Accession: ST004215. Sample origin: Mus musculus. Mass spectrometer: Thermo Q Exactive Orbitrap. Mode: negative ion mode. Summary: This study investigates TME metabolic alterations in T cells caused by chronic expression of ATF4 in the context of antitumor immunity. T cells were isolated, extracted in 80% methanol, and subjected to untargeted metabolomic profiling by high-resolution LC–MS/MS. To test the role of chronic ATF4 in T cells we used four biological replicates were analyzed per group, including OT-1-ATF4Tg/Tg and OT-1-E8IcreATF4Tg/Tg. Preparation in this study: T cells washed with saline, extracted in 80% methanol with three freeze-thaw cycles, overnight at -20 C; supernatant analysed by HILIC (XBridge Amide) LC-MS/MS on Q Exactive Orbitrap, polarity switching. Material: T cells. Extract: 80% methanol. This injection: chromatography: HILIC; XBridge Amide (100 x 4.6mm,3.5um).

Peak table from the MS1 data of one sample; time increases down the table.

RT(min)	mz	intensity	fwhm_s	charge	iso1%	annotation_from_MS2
7.51	61.0181	7.5e5	14	-	-
7.57	119.0349	6.4e6	25	-	-
7.57	90.0278	1.8e6	14	-	-
7.57	60.0171	1.7e6	7	-	-
7.57	137.0356	4.8e5	10	-	-
7.63	130.0510	5.9e5	25	-	-
7.66	75.0089	1.9e6	14	1	2
7.66	92.0346	4.8e5	27	-	-
7.71	74.0248	6.6e5	60	-	-
7.71	211.0012	4.8e5	8	-	-
7.74	128.0353	8.8e7	8	1	6
7.74	146.0458	7.6e6	8	1	5
7.74	257.0777	1.8e6	7	-	-
7.74	90.0278	1.7e6	5	-	-
7.74	61.0179	8.4e5	24	-	-
7.77	60.0170	1.8e6	32	-	-
7.77	171.0663	1.7e6	7	1	9
7.80	237.0913	4.4e6	7	1	8
7.80	287.0519	1.6e6	7	-	-
7.80	75.0089	1.3e6	27	-	-
7.80	187.0975	1.2e6	7	1	8
7.85	89.0246	4.9e7	12	1	4
7.85	135.0298	5.0e6	8	1	4
7.91	129.0388	1.3e6	34	-	-
7.94	89.0246	5.0e7	12	-	-
7.94	130.0873	4.3e7	273	1	7	C6H12NO2-
7.94	122.0247	1.4e6	78	-	-	C6H4NO2-
7.97	89.0246	4.9e7	5	-	-
8.00	61.0179	8.1e5	7	-	-
8.05	87.0090	9.6e5	19	-	-
8.08	122.0247	1.5e6	8	-	-
8.11	60.0170	1.8e6	5	-	-
8.17	148.0438	1.3e6	240	-	-
8.22	130.0511	4.7e5	22	-	-
8.25	160.0615	5.0e5	22	-	-
8.28	96.9696	7.6e5	48	-	-
8.28	215.0327	6.1e5	19	1	8
8.37	122.0247	1.5e6	17	-	-
8.37	75.0089	1.0e6	12	-	-
8.40	141.0169	7.4e6	80	-	-
8.40	131.0349	2.0e6	10	1	5
8.40	90.0279	1.6e6	5	-	-
8.40	92.0346	5.2e5	17	-	-
8.45	129.0194	4.6e6	7	1	5
8.48	85.0298	5.8e5	7	-	-
8.57	103.0036	3.2e6	8	1	3
8.57	237.0913	1.5e6	8	1	8
8.57	74.0248	6.8e5	44	-	-
8.59	89.0246	4.9e7	31	1	0
8.59	116.0717	1.4e7	239	-	-	C5H10NO2-
8.59	121.0295	1.8e6	12	-	-
8.59	87.0090	9.5e5	27	-	-
8.59	92.0346	5.1e5	12	-	-
8.62	119.0349	6.3e6	46	-	-
8.62	135.0299	1.8e6	9	1	4
8.62	75.0089	1.1e6	15	-	-
8.68	88.0407	9.2e5	106	-	-	C3H6NO2-
8.71	124.0074	3.9e7	22	1	2
8.71	161.0455	1.3e6	8	1	6
8.71	249.0219	1.3e6	12	1	3
8.74	121.0295	1.8e6	22	-	-
8.74	306.0864	5.1e5	14	1	12
8.74	131.0349	4.7e5	20	-	-
8.76	122.0248	1.5e6	31	-	-
8.79	217.0483	1.5e6	17	1	5
8.79	181.0718	1.2e6	17	1	7	C6H14O6 [M-H]-
8.82	101.0243	1.1e6	7	1	4	C4H5O3-
8.82	195.0510	5.8e5	10	1	7	C6H12O7 [M-H]-
8.85	114.0560	1.0e7	20	1	5
8.85	145.0142	8.1e6	8	1	5
8.88	129.0194	8.0e5	9	1	6
8.96	117.0193	2.0e7	10	1	2	C4H5O4-
8.96	73.0296	8.7e5	10	-	-
9.05	156.9908	6.8e6	153	1	4
9.05	215.0327	6.2e5	22	1	5
9.08	121.0295	1.7e6	9	-	-
9.08	173.0091	1.6e6	10	1	6
9.08	122.0247	1.4e6	10	-	-	C6H4NO2-
9.08	61.0179	8.9e5	17	-	-
9.10	75.0089	1.0e6	15	-	-
9.10	116.0354	8.4e5	36	-	-
9.10	145.0506	8.0e5	14	1	6
9.10	92.0346	5.2e5	22	-	-
9.13	89.0246	4.7e7	20	-	-
9.13	61.0181	8.0e5	10	-	-
9.16	115.0037	8.1e6	9	1	4
9.16	71.0139	6.7e5	10	-	-
9.22	87.0090	9.1e5	17	-	-
9.25	122.0247	1.5e6	10	-	-	C6H4NO2-
9.27	131.0349	6.0e5	54	-	-
9.27	89.0218	5.0e5	15	-	-
9.30	116.0354	8.8e5	9	-	-
9.33	89.0246	4.7e7	14	-	-
9.42	75.0089	1.1e6	29	-	-
9.44	87.0090	9.8e5	8	-	-
9.47	129.0194	1.0e6	5	1	7
9.53	89.0246	4.9e7	15	1	3
9.53	147.0299	1.5e7	14	1	5	C5H7O5-
9.53	119.0349	6.5e6	52	-	-
9.53	117.0193	6.5e6	12	-	-	C4H5O4-
9.53	88.0407	2.1e6	44	-	-	C3H6NO2-
9.53	121.0295	1.8e6	31	-	-
9.53	129.0194	1.3e6	12	1	6
9.53	102.0196	7.3e5	73	-	-	C3H4NO3-
9.56	122.0248	1.7e6	49	-	-	C6H4NO2-
9.56	87.0090	1.0e6	29	-	-
9.61	114.0561	1.1e6	10	-	-
9.67	108.0124	1.9e6	17	1	2
9.70	92.0346	5.4e5	36	-	-
9.73	116.0353	8.8e5	88	-	-
9.76	130.0512	6.7e6	15	1	5
9.76	88.0406	5.7e6	15	1	2
9.81	133.1751	5.1e5	8	-	-
9.84	134.0175	5.1e6	25	1	1
9.84	115.0037	4.1e6	13	1	4
9.84	133.0090	7.8e5	28	-	-
9.87	60.0170	2.1e6	112	1	1
9.87	133.0194	8.2e5	19	-	-
9.87	133.0087	7.3e5	13	-	-
9.87	133.0184	7.1e5	17	-	-
9.90	89.0246	4.8e7	19	1	3
9.92	121.0295	1.6e6	34	-	-
9.92	117.0750	7.0e5	325	-	-
9.98	89.0247	4.8e7	15	-	-
9.98	75.0089	1.1e6	12	-	-
10.01	60.0171	1.8e6	5	1	1
10.01	118.0510	1.5e6	13	1	4
10.04	173.0091	8.4e5	50	-	-	C6H5O6-
10.06	88.0406	2.2e6	17	-	-
10.09	74.0248	2.5e6	8	-	-
10.12	92.0346	5.6e5	22	-	-
10.15	146.0459	4.2e7	10	1	4	C5H8NO4-
10.15	306.0765	1.5e7	10	1	9
10.15	71.0139	4.5e5	12	-	-
10.17	133.0142	1.2e8	15	-	-	C4H5O5-
10.17	115.0037	4.5e6	13	-	-
10.17	135.0184	1.1e6	15	-	-
10.17	87.0090	9.4e5	8	-	-
10.17	275.0214	4.7e5	8	-	-
10.20	74.0248	4.6e6	7	-	-
10.20	90.0278	1.5e6	5	-	-
10.20	114.0560	1.2e6	30	-	-	C5H8NO2-
10.26	87.0090	9.0e5	10	-	-
10.29	74.0248	4.7e6	13	1	2
10.29	61.0179	9.2e5	32	-	-
10.31	74.0248	4.6e6	5	1	2
10.31	92.0346	5.5e5	7	-	-
10.37	89.0246	4.9e7	22	-	-
10.37	121.0295	1.6e6	23	-	-
10.40	75.0089	1.2e6	8	-	-
10.43	131.0909	2.2e6	7	-	-
10.48	122.0247	1.6e6	25	-	-	C6H4NO2-
10.48	558.0656	5.1e5	8	1	18
10.51	90.0278	1.6e6	27	1	3
10.51	92.0346	5.2e5	13	-	-
10.54	145.0618	2.0e6	15	1	6
10.54	75.0089	1.0e6	20	-	-
10.62	316.1168	5.7e5	20	1	11
10.68	89.0247	4.7e7	15	-	-
10.68	132.0302	9.0e6	27	1	4	C4H7NO4 [M-H]-
10.68	122.0247	1.6e6	15	-	-
10.68	92.0346	5.4e5	7	-	-
10.71	104.0352	3.8e6	19	1	4	C3H6NO3-
10.73	606.0748	1.2e6	12	1	20
10.76	113.0356	7.3e5	12	-	-
10.76	92.0346	5.4e5	7	-	-
10.79	131.0462	1.1e7	19	1	4
10.79	114.0560	1.1e6	59	-	-	C5H8NO2-
10.79	117.0193	1.1e6	78	-	-	C4H5O4-
10.79	124.0073	6.1e5	8	-	-
10.82	61.0179	9.0e5	8	1	4
10.85	122.0247	1.5e6	7	-	-
10.88	214.0485	8.4e5	19	1	6
10.93	92.0346	5.3e5	8	-	-
10.99	87.0090	9.3e5	5	-	-
11.02	255.2328	5.8e5	335	-	-
11.05	90.0279	1.7e6	15	-	-
11.05	121.0295	1.5e6	10	-	-
11.05	92.0346	5.6e5	37	-	-
11.10	119.0349	6.5e6	74	-	-
11.10	96.9600	1.4e6	9	-	-
11.10	87.0090	9.7e5	10	-	-
11.10	96.9696	5.6e5	53	-	-
11.13	89.0246	5.0e7	31	1	3
11.13	122.0247	1.6e6	19	-	-	C6H4NO2-
11.16	102.0196	7.4e5	78	-	-
11.19	121.0295	1.4e6	9	-	-
11.19	215.0327	5.9e5	14	1	8
11.22	239.0771	1.3e6	19	1	9
11.22	87.0090	1.0e6	55	-	-
11.22	179.0561	5.5e5	19	1	7
11.24	74.0248	1.0e6	52	-	-
11.24	116.0353	8.3e5	62	-	-
11.27	88.0407	1.4e6	30	-	-
11.27	565.0488	9.3e5	19	1	18	Uridine diphosphate glucose, C15H24N2O17P2 [M-H]-
11.27	662.1038	7.4e5	12	1	24
11.33	157.9941	1.9e6	7	-	-
11.39	158.9948	5.2e5	8	1	6
11.44	90.0279	1.4e6	12	-	-
11.47	130.0873	4.0e7	101	-	-
11.47	121.0295	1.4e6	91	-	-
11.47	61.0179	9.3e5	15	-	-
11.47	157.1969	4.5e5	8	-	-
11.50	90.0278	1.5e6	12	-	-
11.50	156.9962	6.1e5	20	-	-
11.50	156.7850	4.6e5	15	-	-
11.52	156.9908	1.0e8	22	1	5
11.52	187.0014	2.4e6	20	1	5
11.52	132.9464	1.4e6	22	1	3
11.52	142.9752	1.1e6	20	1	4
11.55	254.9678	5.4e6	17	1	5
11.55	352.9450	3.4e6	15	1	8
11.55	450.9219	9.4e5	13	1	12
11.55	310.9343	7.2e5	18	-	-
11.55	156.9975	7.0e5	22	-	-
11.55	156.9855	6.2e5	22	-	-
11.55	228.0643	6.1e5	20	1	12
11.64	119.0349	6.1e6	27	-	-
11.64	131.0907	2.6e6	71	-	-
11.64	90.0279	1.4e6	15	-	-
11.64	148.0615	9.6e5	800	-	-	C5H10NO4-
11.64	61.0180	8.6e5	13	-	-
11.69	179.0382	1.2e6	23	1	5
11.69	336.9710	1.1e6	10	1	11
11.69	92.0346	4.8e5	53	-	-
11.72	89.0246	4.2e7	25	1	0
11.72	238.9938	4.1e6	15	1	5
11.72	60.0171	2.1e6	7	-	-
11.72	141.0107	9.8e5	8	-	-
11.72	418.9742	7.4e5	8	1	11
11.75	278.9863	6.2e5	13	-	-
11.78	360.9896	4.7e5	15	-	-
11.80	320.9971	3.9e6	18	1	9
11.80	403.0003	2.5e6	31	1	13
11.80	485.0030	1.4e6	51	1	14
11.80	141.0614	7.4e5	8	-	-
11.83	567.0074	8.6e5	51	-	-
11.83	649.0115	5.1e5	51	1	26
11.86	116.9724	2.5e6	13	-	-
11.86	141.0109	2.0e6	12	-	-
11.86	141.0626	7.8e5	10	-	-
11.86	141.0085	6.8e5	18	-	-
11.86	140.9733	5.5e5	10	-	-
11.89	119.0349	5.8e6	16	-	-
11.91	131.0713	3.0e6	53	-	-
11.91	118.9695	7.3e5	56	-	-
11.91	198.9756	4.7e5	53	-	-
11.94	140.8430	9.3e5	25	-	-
12.02	141.0114	2.3e6	20	-	-
12.05	141.0291	5.1e5	11	-	-
12.05	140.9737	5.1e5	7	-	-
12.05	141.0056	4.8e5	20	-	-
12.08	140.8403	1.6e6	12	-	-
12.13	89.0247	3.0e7	11	-	-
12.13	60.0171	2.4e6	8	-	-
12.19	119.0349	5.6e6	18	-	-
12.19	140.8407	2.5e6	11	1	5
12.19	141.1922	2.4e6	16	1	4
12.19	140.9713	1.1e6	23	-	-
12.21	116.9725	2.0e6	39	-	-
12.21	141.0275	4.8e5	8	-	-
12.24	171.0275	5.9e6	56	-	-
12.24	127.0013	4.2e6	54	-	-
12.24	141.0613	1.1e6	15	-	-
12.27	362.9817	4.8e5	49	-	-
12.30	141.0114	2.8e6	28	-	-
12.30	141.0214	2.0e6	53	-	-
12.32	263.0123	3.2e6	54	-	-
12.32	141.0365	7.5e5	16	-	-
12.32	141.0259	6.2e5	54	-	-
12.32	615.9977	5.5e5	33	2	49
12.35	141.0122	2.0e6	13	-	-
12.35	427.0188	1.6e6	46	1	12
12.35	574.9944	1.5e6	38	-	-
12.35	492.9903	9.0e5	48	-	-
12.38	656.9986	1.4e6	39	1	23
12.38	739.0027	1.2e6	36	-	-
12.38	389.0310	8.6e5	38	1	11
12.38	645.0180	5.1e5	28	1	14
12.41	140.9969	5.7e5	16	-	-
12.41	223.0310	5.4e5	51	-	-
12.43	141.0227	2.6e6	54	-	-
12.43	212.0904	1.7e6	56	1	9
12.43	280.9783	5.8e5	51	-	-
12.46	253.0304	1.2e6	51	1	9
12.46	553.0107	5.6e5	38	-	-
12.46	727.0223	5.3e5	26	2	56
12.49	141.0169	4.0e8	54	1	4
12.49	223.0199	8.6e7	48	1	6
12.49	305.0231	6.7e7	44	1	8
12.49	387.0263	3.9e7	36	1	10
12.49	469.0292	2.1e7	30	1	12
12.49	551.0313	1.5e7	26	1	14
12.49	633.0378	7.9e6	26	1	19
12.49	715.0420	5.1e6	26	1	20
12.49	345.0157	2.9e6	51	-	-
12.49	797.0462	2.3e6	26	1	26
12.49	821.0071	1.1e6	31	1	26
12.49	410.9875	9.5e5	48	-	-
12.49	291.0072	9.5e5	44	1	11
12.49	509.0213	9.3e5	43	1	17
12.49	879.0506	8.8e5	23	1	17
12.49	198.0747	8.4e5	54	-	-
12.49	335.0336	7.9e5	46	1	10
12.49	686.0214	7.6e5	18	-	-
12.49	768.0263	6.9e5	18	-	-
12.49	373.0110	5.7e5	41	-	-
12.49	61.2282	4.8e5	20	-	-
12.52	60.0170	2.3e6	18	-	-
12.52	141.0123	2.3e6	13	-	-
12.52	124.0016	1.3e6	51	-	-
12.52	127.9966	1.3e6	53	-	-
12.52	209.0044	9.3e5	49	1	9
12.52	141.0350	6.3e5	18	3	29
12.52	223.0314	5.6e5	10	-	-
12.52	140.9974	4.9e5	13	-	-
12.57	89.0246	2.4e7	8	-	-
12.57	141.0623	1.0e6	10	-	-
12.57	141.0291	4.5e5	18	-	-
12.60	141.1937	1.0e6	7	-	-
12.60	140.8425	9.3e5	7	-	-
12.63	181.0094	2.0e6	61	-	-
12.63	140.9730	8.7e5	10	-	-
12.68	60.0170	2.4e6	34	-	-
12.68	99.0063	9.9e5	51	-	-
12.74	61.0181	9.4e5	10	-	-
12.76	89.0247	3.0e7	13	-	-
12.99	129.0558	3.1e6	58	-	-
13.02	527.9698	9.3e5	32	-	-
13.02	426.0222	6.0e5	36	1	12
13.02	263.4750	4.9e5	17	-	-
13.05	119.0349	6.4e6	54	-	-
13.05	505.9882	3.5e6	22	1	11
13.05	293.4856	5.1e5	19	2	33
13.05	252.4904	4.6e5	31	-	-
13.08	89.0246	3.6e7	20	-	-
13.10	130.0873	3.6e7	15	-	-
13.10	116.0717	1.2e7	101	-	-	C5H10NO2-
13.10	121.0295	1.3e6	31	-	-
13.13	133.0142	7.5e5	17	-	-	C4H5O5-
13.19	61.0179	8.9e5	44	-	-
13.22	504.9427	4.6e5	14	1	10
13.22	78.9592	4.5e5	17	-	-
13.25	96.9696	1.1e6	22	-	-
13.25	402.9951	7.5e5	15	-	-	C9H14N2O12P2 [M-H]-
13.25	240.9768	5.0e5	12	-	-
13.28	89.0246	3.9e7	14	-	-
13.28	75.0089	8.1e5	15	-	-
13.30	60.0170	1.9e6	15	-	-
13.33	74.0248	7.4e5	113	-	-
13.33	92.0346	4.5e5	21	-	-
13.42	60.0171	1.8e6	7	-	-
13.42	96.9695	1.2e6	10	-	-
13.42	90.0279	1.2e6	10	-	-
13.48	61.0180	7.9e5	7	-	-
13.50	119.0349	6.2e6	19	-	-
13.50	121.0295	1.3e6	12	-	-
13.50	133.0142	1.1e6	34	-	-	C4H5O5-
13.50	611.1473	8.5e5	17	1	24
13.50	305.0686	7.0e5	17	2	26
13.53	191.0197	2.3e6	15	1	6	Citric acid, C6H8O7 [M-H]-
13.53	482.9611	2.0e6	15	-	-
13.59	89.0246	3.8e7	26	-	-
13.62	130.0873	3.5e7	19	-	-
13.62	61.0179	1.0e6	21	-	-
13.65	88.0407	9.7e5	22	-	-	C3H6NO2-
13.65	92.0346	4.7e5	22	-	-
13.68	61.0181	8.2e5	10	-	-
13.76	89.0246	4.0e7	26	1	0
13.79	90.0279	1.3e6	10	-	-
13.79	481.9770	6.3e5	15	-	-
13.82	88.0406	1.0e6	10	1	14
13.85	96.9695	1.3e6	12	-	-
13.90	130.0873	3.6e7	38	1	7
13.90	116.0717	1.2e7	100	-	-	C5H10NO2-
13.90	121.0295	1.3e6	24	-	-
13.96	75.0089	8.3e5	15	-	-
13.99	87.0090	6.3e5	26	-	-
14.02	60.0170	1.8e6	29	-	-
14.13	119.0349	5.9e6	64	-	-
14.16	133.0141	7.6e5	21	-	-	C4H5O5-
14.16	521.9829	4.4e5	17	1	12
14.19	89.0246	4.0e7	21	-	-
14.19	75.0089	8.4e5	29	-	-
14.22	61.0180	8.8e5	9	-	-
14.28	88.0407	9.5e5	24	-	-
14.28	133.0142	6.3e5	52	-	-	C4H5O5-
14.31	87.0090	6.7e5	15	-	-
14.34	116.0357	6.6e5	12	-	-
14.34	102.0196	5.7e5	96	-	-
14.45	88.0407	9.3e5	22	-	-
14.54	96.9695	1.2e6	9	-	-
14.57	60.0170	1.8e6	17	-	-
14.59	89.0246	4.2e7	10	1	4
14.59	75.0089	8.3e5	14	-	-
14.68	96.9695	1.2e6	12	-	-
14.68	87.0090	7.0e5	9	-	-
14.74	130.0873	3.4e7	26	1	0
14.80	60.0171	1.6e6	10	-	-
14.80	61.0181	7.3e5	10	-	-
